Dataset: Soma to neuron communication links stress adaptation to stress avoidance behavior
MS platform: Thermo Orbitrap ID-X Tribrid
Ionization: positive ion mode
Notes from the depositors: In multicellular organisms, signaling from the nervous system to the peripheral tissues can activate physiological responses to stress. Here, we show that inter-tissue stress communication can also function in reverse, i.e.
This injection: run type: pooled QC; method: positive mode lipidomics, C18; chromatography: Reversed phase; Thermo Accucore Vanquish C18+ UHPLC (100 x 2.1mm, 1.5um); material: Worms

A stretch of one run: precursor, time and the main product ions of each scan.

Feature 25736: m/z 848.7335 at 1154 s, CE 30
{"peaks": [[90.0000, 0.57], [101.8645, 0.68], [301.3098, 0.64], [420.8826, 0.77], [501.3322, 0.60], [563.4658, 0.79], [589.5101, 1.00], [798.8721, 0.67], [841.4611, 0.67]]}

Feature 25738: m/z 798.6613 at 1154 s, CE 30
{"peaks": [[89.0601, 0.46], [95.0853, 0.80], [135.1165, 0.50], [141.0054, 0.45], [184.0740, 1.00], [505.4313, 0.72]]}

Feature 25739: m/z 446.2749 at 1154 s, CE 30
{"peaks": [[88.1120, 1.00], [102.1275, 0.30], [103.9368, 0.24], [213.0447, 0.19]]}

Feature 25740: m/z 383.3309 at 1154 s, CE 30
{"peaks": [[61.7042, 0.14], [62.3361, 0.12], [75.7178, 0.13], [76.1172, 0.14], [81.7885, 0.15], [88.1120, 0.15], [99.7241, 0.12], [139.4234, 0.13], [224.3970, 0.14], [383.3294, 1.00]]}

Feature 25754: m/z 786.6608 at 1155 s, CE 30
{"peaks": [[83.0856, 0.31], [95.0853, 0.58], [109.1015, 0.43], [121.1012, 0.36], [123.1167, 0.31], [128.1673, 0.33], [184.0742, 1.00], [289.9280, 0.29], [467.4090, 0.39], [493.4259, 0.56]]}

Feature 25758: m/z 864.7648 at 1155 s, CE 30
{"peaks": [[95.0849, 0.82], [118.1153, 0.66], [127.9160, 0.64], [184.0735, 1.00], [204.0207, 0.63], [292.2590, 0.68], [298.2050, 0.66], [547.4687, 0.98], [549.4868, 0.80]]}

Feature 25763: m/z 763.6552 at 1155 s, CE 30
{"peaks": [[98.3456, 0.12], [102.1275, 1.00], [233.3495, 0.11], [233.4162, 0.13], [543.2335, 0.13], [675.5068, 0.13]]}

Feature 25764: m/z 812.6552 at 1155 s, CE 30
{"peaks": [[109.1018, 0.59], [110.0268, 0.52], [121.1003, 0.59], [135.1167, 0.54], [184.0737, 1.00], [569.4568, 0.97], [594.8120, 0.55]]}

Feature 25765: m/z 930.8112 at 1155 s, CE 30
{"peaks": [[150.5968, 0.35], [293.2110, 1.00], [603.5318, 0.31]]}

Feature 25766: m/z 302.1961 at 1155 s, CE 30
{"peaks": [[97.0038, 0.72], [112.8766, 0.70], [253.2617, 1.00]]}

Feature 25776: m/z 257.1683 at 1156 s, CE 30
{"peaks": [[50.1245, 0.17], [56.7040, 0.13], [62.1428, 0.15], [136.5835, 0.14], [175.0899, 0.17], [205.6699, 0.17], [257.1676, 1.00]]}

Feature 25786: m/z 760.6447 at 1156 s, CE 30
{"peaks": [[81.0695, 0.69], [88.1122, 0.78], [89.0596, 1.00], [109.1008, 0.73], [121.1012, 0.89], [133.0865, 0.68], [184.0760, 0.77], [251.7425, 0.63], [368.1980, 0.61], [666.4788, 0.74]]}

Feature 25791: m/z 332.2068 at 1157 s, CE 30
{"peaks": [[67.1676, 0.43], [88.1122, 1.00], [169.0844, 0.44], [274.8208, 0.38]]}

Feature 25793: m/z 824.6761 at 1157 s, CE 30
{"peaks": [[107.0858, 0.62], [109.1014, 1.00], [119.0849, 0.89], [121.1009, 0.80], [135.1170, 0.79], [149.1342, 0.79], [184.0744, 0.89]]}

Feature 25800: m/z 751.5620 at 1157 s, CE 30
{"peaks": [[88.1120, 1.00], [89.1153, 0.08], [102.1279, 0.05], [109.1011, 0.05], [121.1004, 0.06], [123.1162, 0.05], [328.1178, 0.05], [493.4166, 0.09], [506.4270, 0.11], [507.4324, 0.15]]}

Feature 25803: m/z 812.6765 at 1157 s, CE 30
{"peaks": [[95.0857, 0.94], [105.0697, 0.67], [109.1011, 0.79], [119.0850, 0.68], [121.1007, 0.85], [184.0737, 0.81], [197.0808, 1.00], [275.0324, 0.71], [519.4409, 0.83], [569.4576, 0.83]]}

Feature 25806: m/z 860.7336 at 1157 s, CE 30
{"peaks": [[142.1709, 0.29], [184.0737, 1.00], [526.0881, 0.24], [737.2977, 0.26]]}

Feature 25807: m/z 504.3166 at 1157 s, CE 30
{"peaks": [[60.1980, 0.16], [69.8292, 0.14], [88.1118, 1.00], [102.1279, 0.24], [113.2748, 0.14], [177.8831, 0.18], [218.3941, 0.17]]}

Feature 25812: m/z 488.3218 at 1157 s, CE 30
{"peaks": [[74.0963, 0.23], [88.1118, 1.00], [102.1281, 0.34], [403.0787, 0.21]]}

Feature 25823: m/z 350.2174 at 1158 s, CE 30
{"peaks": [[55.3159, 0.90], [108.0693, 1.00]]}

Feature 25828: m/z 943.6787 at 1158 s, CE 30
{"peaks": [[100.9011, 0.08], [190.7991, 0.08], [195.7728, 0.08], [641.4603, 0.18], [665.4583, 0.15], [943.6849, 1.00]]}

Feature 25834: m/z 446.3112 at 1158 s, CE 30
{"peaks": [[88.1118, 1.00], [102.1282, 0.25], [273.9423, 0.11], [353.1552, 0.11]]}

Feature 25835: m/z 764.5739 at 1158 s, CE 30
{"peaks": [[86.9534, 0.05], [102.1275, 1.00], [310.3196, 0.04], [753.5687, 0.05]]}

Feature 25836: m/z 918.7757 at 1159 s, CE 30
{"peaks": [[109.1016, 0.65], [115.0048, 0.53], [293.2095, 1.00], [857.2359, 0.53]]}

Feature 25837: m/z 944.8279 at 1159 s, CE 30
{"peaks": [[149.8980, 0.55], [293.2141, 0.72], [468.0965, 0.51], [518.9791, 0.53], [642.4675, 1.00], [757.6649, 0.56]]}

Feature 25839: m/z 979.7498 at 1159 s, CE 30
{"peaks": [[114.1730, 0.77], [184.3371, 0.83], [308.6159, 0.80], [390.6096, 0.83], [405.7298, 1.00], [690.4354, 0.93], [770.4911, 0.86]]}

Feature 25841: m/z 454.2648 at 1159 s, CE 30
{"peaks": [[68.5763, 0.71], [69.7691, 0.76], [88.1119, 1.00], [99.7301, 0.55], [130.7370, 0.58], [312.8435, 0.61], [386.4190, 0.64]]}

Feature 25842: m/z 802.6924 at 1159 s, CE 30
{"peaks": [[117.9470, 0.16], [126.8871, 0.16], [184.0733, 1.00], [217.0374, 0.19], [730.2565, 0.20]]}

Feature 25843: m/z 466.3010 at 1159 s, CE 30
{"peaks": [[88.1119, 1.00], [216.1883, 0.40], [221.1884, 0.39], [360.1407, 0.41], [361.8034, 0.38]]}

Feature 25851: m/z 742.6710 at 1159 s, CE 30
{"peaks": [[82.5245, 0.72], [93.6069, 0.77], [119.2932, 0.71], [135.5711, 0.84], [163.8320, 0.72], [305.8845, 1.00]]}

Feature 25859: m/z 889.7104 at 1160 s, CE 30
{"peaks": [[93.0697, 0.86], [95.0853, 0.97], [105.0697, 0.60], [109.1008, 0.63], [121.1013, 1.00], [131.0857, 0.67], [135.1168, 0.57], [184.0734, 0.69], [201.1650, 0.56], [570.4612, 0.76]]}

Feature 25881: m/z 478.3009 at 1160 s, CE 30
{"peaks": [[88.1119, 1.00]]}

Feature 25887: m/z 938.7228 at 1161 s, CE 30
{"peaks": [[105.0698, 0.47], [107.0860, 0.50], [117.0694, 0.61], [119.0856, 0.70], [129.0696, 0.37], [131.0855, 0.81], [133.1006, 0.42], [145.1009, 0.44], [184.0753, 0.41], [201.1634, 1.00]]}

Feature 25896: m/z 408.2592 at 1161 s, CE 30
{"peaks": [[50.2771, 0.74], [52.5764, 0.67], [88.1122, 1.00], [101.3208, 0.71], [195.1219, 0.87], [207.9477, 0.81], [394.5339, 0.66]]}

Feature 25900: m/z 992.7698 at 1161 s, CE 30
{"peaks": [[235.0652, 0.92], [391.0271, 0.97], [463.4307, 0.88], [978.2173, 1.00]]}

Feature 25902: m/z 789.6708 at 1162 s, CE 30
{"peaks": [[184.0739, 0.87], [348.4047, 0.20], [414.0140, 0.20], [729.6383, 0.25], [789.6652, 1.00]]}

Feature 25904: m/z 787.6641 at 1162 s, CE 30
{"peaks": [[88.1120, 0.61], [95.0862, 0.62], [109.1007, 0.61], [135.1170, 0.74], [184.0737, 1.00], [519.4341, 0.68], [557.4684, 0.53]]}

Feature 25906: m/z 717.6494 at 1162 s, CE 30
{"peaks": [[89.0595, 0.03], [124.8346, 0.03], [717.6556, 1.00]]}

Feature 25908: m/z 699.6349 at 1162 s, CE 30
{"peaks": [[88.1118, 0.94], [156.3537, 0.99], [163.6788, 0.83], [413.1310, 1.00]]}

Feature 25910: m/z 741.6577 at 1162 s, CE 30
{"peaks": [[88.1126, 1.00], [166.1582, 0.95], [169.0406, 0.80], [646.9960, 1.00], [718.0942, 0.83]]}

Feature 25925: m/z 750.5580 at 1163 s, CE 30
{"peaks": [[88.1119, 1.00], [109.1011, 0.04], [492.4117, 0.04], [505.4252, 0.04], [506.4284, 0.07]]}

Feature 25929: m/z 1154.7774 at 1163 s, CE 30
{"peaks": [[133.0649, 1.00], [435.6977, 0.66], [490.7318, 0.75], [862.7697, 0.67], [882.3894, 0.79], [973.0262, 0.68]]}

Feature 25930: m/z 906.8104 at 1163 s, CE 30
{"peaks": [[95.0855, 1.00], [97.1004, 0.61], [121.1009, 0.68], [387.0336, 0.54], [577.5175, 0.78]]}

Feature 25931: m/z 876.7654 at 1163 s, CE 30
{"peaks": [[95.0853, 0.66], [109.1012, 0.78], [121.1016, 0.54], [184.0734, 0.84], [561.4941, 0.58], [573.4881, 1.00], [587.5016, 0.81], [751.0662, 0.49], [828.4300, 0.53]]}

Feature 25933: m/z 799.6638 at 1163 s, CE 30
{"peaks": [[102.1278, 1.00], [113.0059, 0.26], [184.0724, 0.43], [245.2195, 0.40], [281.3056, 0.27], [533.4539, 0.30], [570.1176, 0.30]]}

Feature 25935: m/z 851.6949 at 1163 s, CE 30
{"peaks": [[93.0699, 0.80], [95.0852, 1.00], [105.0702, 0.61], [109.1007, 0.63], [133.1009, 0.62], [161.1337, 0.60], [174.9547, 0.52], [184.0746, 0.90]]}

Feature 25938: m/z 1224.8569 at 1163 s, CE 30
{"peaks": [[258.6046, 1.00], [261.5914, 0.97], [267.8622, 0.89], [328.1357, 1.00], [869.2286, 0.98]]}

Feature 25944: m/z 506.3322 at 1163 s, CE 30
{"peaks": [[88.1120, 1.00], [182.9386, 0.13], [409.8333, 0.15], [455.9879, 0.16]]}

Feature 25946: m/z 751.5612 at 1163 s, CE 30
{"peaks": [[88.1120, 1.00], [89.1152, 0.11], [136.0852, 0.04], [158.9046, 0.05], [540.0480, 0.05]]}

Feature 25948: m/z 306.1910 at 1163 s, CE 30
{"peaks": [[62.3977, 0.67], [62.6891, 0.78], [64.8327, 1.00], [90.2597, 0.75], [95.3709, 0.77], [140.1112, 0.77], [166.6982, 0.86]]}

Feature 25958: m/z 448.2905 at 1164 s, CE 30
{"peaks": [[88.1118, 1.00], [98.2451, 0.10], [102.1278, 0.15], [345.5342, 0.10]]}

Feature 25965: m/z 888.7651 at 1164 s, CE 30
{"peaks": [[93.0696, 0.86], [95.0855, 0.72], [109.1014, 1.00], [117.0697, 0.61], [119.0853, 0.71], [121.1014, 0.74], [133.1012, 0.56], [161.1328, 0.67], [569.4567, 0.75], [575.5020, 0.57]]}

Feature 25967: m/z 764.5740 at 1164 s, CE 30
{"peaks": [[88.1124, 0.04], [102.1274, 1.00], [379.9747, 0.04], [382.8234, 0.04], [576.0425, 0.05], [628.7314, 0.05]]}

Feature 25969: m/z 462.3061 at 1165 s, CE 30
{"peaks": [[88.1120, 1.00], [102.1277, 0.45], [132.6358, 0.12], [332.3236, 0.13]]}

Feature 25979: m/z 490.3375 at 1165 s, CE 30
{"peaks": [[64.6099, 0.14], [66.1614, 0.11], [88.1121, 1.00], [102.1277, 0.21], [111.0799, 0.11]]}

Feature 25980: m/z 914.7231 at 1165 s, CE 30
{"peaks": [[107.0851, 0.92], [109.1010, 0.76], [119.0860, 0.50], [121.1010, 0.90], [131.0859, 0.74], [135.1173, 0.80], [145.1014, 0.53], [577.5192, 1.00], [595.4705, 0.81], [601.5139, 0.66]]}

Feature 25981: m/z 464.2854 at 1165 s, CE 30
{"peaks": [[74.0964, 1.00], [88.1121, 0.59], [102.1277, 0.24], [187.0701, 0.12]]}

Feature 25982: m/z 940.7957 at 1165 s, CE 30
{"peaks": [[102.9614, 0.77], [389.9441, 0.59], [603.5339, 1.00], [653.8700, 0.72], [856.8392, 0.61], [920.9587, 0.70]]}

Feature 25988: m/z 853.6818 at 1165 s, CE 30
{"peaks": [[148.8444, 0.46], [157.9174, 0.45], [177.9899, 0.44], [246.2521, 0.50], [442.6938, 0.46], [840.5694, 0.47], [853.6904, 1.00]]}

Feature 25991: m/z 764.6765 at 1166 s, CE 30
{"peaks": [[102.1274, 1.00]]}

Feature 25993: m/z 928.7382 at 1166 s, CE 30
{"peaks": [[107.0854, 0.59], [269.2249, 0.55], [287.2349, 0.82], [510.1100, 0.56], [589.5189, 1.00], [611.4883, 0.59], [625.5192, 0.51], [639.4813, 0.50], [644.1317, 0.52]]}

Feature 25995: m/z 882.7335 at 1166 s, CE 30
{"peaks": [[308.8601, 0.61], [421.1214, 0.58], [741.6657, 1.00], [882.7203, 0.71]]}

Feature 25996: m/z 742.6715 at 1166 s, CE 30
{"peaks": [[88.1118, 0.96], [93.9815, 0.92], [105.9433, 0.79], [121.0757, 0.76], [157.0480, 1.00], [484.9547, 0.86]]}

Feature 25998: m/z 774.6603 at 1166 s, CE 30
{"peaks": [[95.0857, 1.00], [121.1012, 0.60], [135.1167, 0.45], [184.0736, 0.98], [344.7506, 0.48], [506.4269, 0.70], [517.4191, 0.50], [518.4308, 0.99], [532.4439, 0.71], [546.4652, 0.64]]}

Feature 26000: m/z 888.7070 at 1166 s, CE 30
{"peaks": [[95.0855, 1.00], [109.1010, 0.77], [119.0857, 0.75], [131.0856, 0.77], [145.1011, 0.62], [161.1326, 0.58], [201.1633, 0.61], [569.4601, 0.72], [575.5059, 0.53], [589.4946, 0.66]]}

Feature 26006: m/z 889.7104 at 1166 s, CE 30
{"peaks": [[93.0699, 0.59], [95.0849, 0.63], [109.1015, 0.47], [121.1010, 0.60], [131.0858, 0.74], [133.1011, 0.76], [135.1174, 0.46], [161.1327, 0.54], [575.5032, 0.99], [587.5010, 1.00]]}

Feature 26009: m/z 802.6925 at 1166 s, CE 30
{"peaks": [[88.1122, 1.00], [124.2940, 0.85], [184.0735, 0.94], [268.3690, 0.96]]}

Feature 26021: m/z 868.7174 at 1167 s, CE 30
{"peaks": [[133.0762, 1.00], [186.2013, 0.69], [424.1053, 0.89], [451.3824, 0.73], [544.1298, 0.79], [613.6957, 0.83], [868.7147, 0.93]]}

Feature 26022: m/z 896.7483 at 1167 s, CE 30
{"peaks": [[102.1276, 1.00], [547.0004, 0.04], [565.5041, 0.04], [896.7388, 0.37]]}

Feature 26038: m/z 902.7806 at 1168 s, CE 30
{"peaks": [[95.0854, 0.85], [109.1010, 0.79], [117.0698, 0.62], [119.0855, 0.77], [131.0858, 0.94], [135.1173, 0.66], [145.1018, 0.51], [159.1169, 0.66], [201.1648, 0.62], [817.6150, 1.00]]}

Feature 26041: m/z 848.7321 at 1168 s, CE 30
{"peaks": [[95.0852, 0.93], [133.9570, 0.70], [151.1481, 0.84], [561.5026, 0.67], [563.4786, 1.00]]}

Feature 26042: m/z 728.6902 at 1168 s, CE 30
{"peaks": [[172.8148, 0.35], [197.0801, 1.00], [227.1968, 0.34], [227.2753, 0.42], [411.9654, 0.30], [696.9695, 0.37]]}

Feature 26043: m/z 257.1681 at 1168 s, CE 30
{"peaks": [[97.1051, 0.12], [121.9831, 0.12], [152.8804, 0.12], [175.0900, 0.13], [257.1679, 1.00]]}

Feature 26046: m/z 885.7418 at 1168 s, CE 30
{"peaks": [[165.1488, 0.35], [184.0734, 1.00], [344.9811, 0.34], [713.7234, 0.36], [737.9728, 0.39], [885.7502, 0.50]]}

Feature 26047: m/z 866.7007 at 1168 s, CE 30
{"peaks": [[328.1309, 1.00], [440.7751, 0.79], [488.3805, 0.86], [677.4470, 0.92], [866.7037, 0.90]]}

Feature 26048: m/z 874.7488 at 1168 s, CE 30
{"peaks": [[95.0856, 0.58], [184.0740, 1.00], [293.3225, 0.46], [400.3551, 0.47], [692.3760, 0.58]]}

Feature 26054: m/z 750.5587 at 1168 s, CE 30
{"peaks": [[88.1120, 1.00]]}

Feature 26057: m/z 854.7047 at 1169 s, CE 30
{"peaks": [[166.9229, 0.61], [261.2224, 0.63], [464.2608, 0.62], [786.3076, 0.66], [854.6995, 1.00]]}

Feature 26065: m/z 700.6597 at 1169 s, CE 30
{"peaks": [[93.0961, 0.33], [102.1277, 0.36], [105.0001, 1.00], [121.1015, 0.49], [197.0805, 0.76], [226.8388, 0.38]]}

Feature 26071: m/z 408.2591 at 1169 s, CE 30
{"peaks": [[57.0169, 0.61], [88.1123, 1.00], [323.1820, 0.65], [355.3225, 0.73]]}

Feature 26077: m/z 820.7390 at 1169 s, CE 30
{"peaks": [[102.1278, 1.00], [184.0730, 0.68], [583.3929, 0.35], [659.8749, 0.28]]}

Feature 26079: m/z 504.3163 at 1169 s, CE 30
{"peaks": [[88.1119, 1.00], [91.1098, 0.18], [102.1275, 0.46], [221.8096, 0.16]]}

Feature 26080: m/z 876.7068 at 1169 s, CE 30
{"peaks": [[93.0698, 0.56], [95.0857, 0.91], [119.0857, 0.68], [121.1014, 1.00], [135.1167, 0.66], [161.1319, 0.68], [184.0742, 0.57], [557.4623, 0.63], [563.5061, 0.89], [591.5018, 0.58]]}

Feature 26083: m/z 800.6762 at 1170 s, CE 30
{"peaks": [[95.0852, 0.53], [102.1275, 0.71], [109.1018, 0.45], [121.1018, 0.57], [123.1171, 0.60], [135.1167, 0.58], [184.0730, 1.00], [503.4130, 0.72], [507.4362, 0.53], [543.4416, 0.64]]}

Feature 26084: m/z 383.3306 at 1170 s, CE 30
{"peaks": [[51.0403, 0.15], [102.1275, 0.18], [169.0169, 0.16], [383.3289, 1.00]]}

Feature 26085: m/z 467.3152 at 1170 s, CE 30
{"peaks": [[96.6523, 1.00], [100.6560, 0.95], [197.6671, 0.98]]}

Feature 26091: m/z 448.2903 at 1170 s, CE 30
{"peaks": [[59.0603, 0.11], [88.1119, 1.00], [102.1278, 0.15], [404.8295, 0.09]]}

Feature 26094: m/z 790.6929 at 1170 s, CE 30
{"peaks": [[89.0598, 0.45], [133.0855, 0.35], [184.0739, 1.00]]}

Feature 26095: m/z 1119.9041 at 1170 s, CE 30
{"peaks": [[184.0733, 0.57], [250.9860, 0.38], [310.3105, 0.71], [341.3025, 0.53], [625.5176, 1.00], [900.2994, 0.41]]}

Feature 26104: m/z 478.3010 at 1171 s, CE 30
{"peaks": [[88.1119, 1.00]]}

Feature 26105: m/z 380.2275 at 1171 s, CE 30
{"peaks": [[115.0834, 1.00]]}

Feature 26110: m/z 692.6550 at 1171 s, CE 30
{"peaks": [[88.1123, 1.00], [120.9510, 0.77], [244.9852, 0.95], [335.7641, 0.82]]}

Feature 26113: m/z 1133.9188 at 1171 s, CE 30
{"peaks": [[602.9220, 0.41], [625.5209, 1.00], [736.5270, 0.39], [840.4661, 0.48]]}

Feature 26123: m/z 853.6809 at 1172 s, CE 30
{"peaks": [[102.0350, 0.76], [165.9672, 0.67], [214.1846, 0.81], [445.0829, 0.73], [498.2756, 0.78], [853.6888, 1.00]]}

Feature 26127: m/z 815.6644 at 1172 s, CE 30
{"peaks": [[184.0736, 1.00], [197.0816, 0.84], [242.0146, 0.45], [612.6740, 0.41]]}

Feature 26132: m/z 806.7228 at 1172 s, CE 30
{"peaks": [[88.1120, 1.00], [184.0735, 0.35], [226.0173, 0.25], [435.7881, 0.21], [497.1037, 0.25]]}

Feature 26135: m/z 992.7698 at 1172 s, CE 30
{"peaks": [[702.5936, 0.89], [793.5843, 0.90], [909.6677, 1.00]]}

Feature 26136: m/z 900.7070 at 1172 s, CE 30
{"peaks": [[95.0852, 0.41], [117.0699, 0.41], [121.1011, 0.44], [131.0849, 0.36], [133.1015, 0.44], [135.1173, 0.36], [136.9564, 0.30], [184.0738, 1.00], [231.7954, 0.32], [263.0006, 0.30]]}

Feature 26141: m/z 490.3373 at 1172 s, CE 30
{"peaks": [[59.0605, 0.20], [63.3149, 0.14], [88.1119, 1.00], [195.5726, 0.15], [288.4088, 0.14]]}

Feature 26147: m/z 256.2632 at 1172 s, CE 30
{"peaks": [[50.5514, 0.11], [63.4721, 0.11], [109.4882, 0.10], [131.2604, 0.10], [156.6885, 0.11], [194.0093, 0.17], [256.2636, 1.00]]}
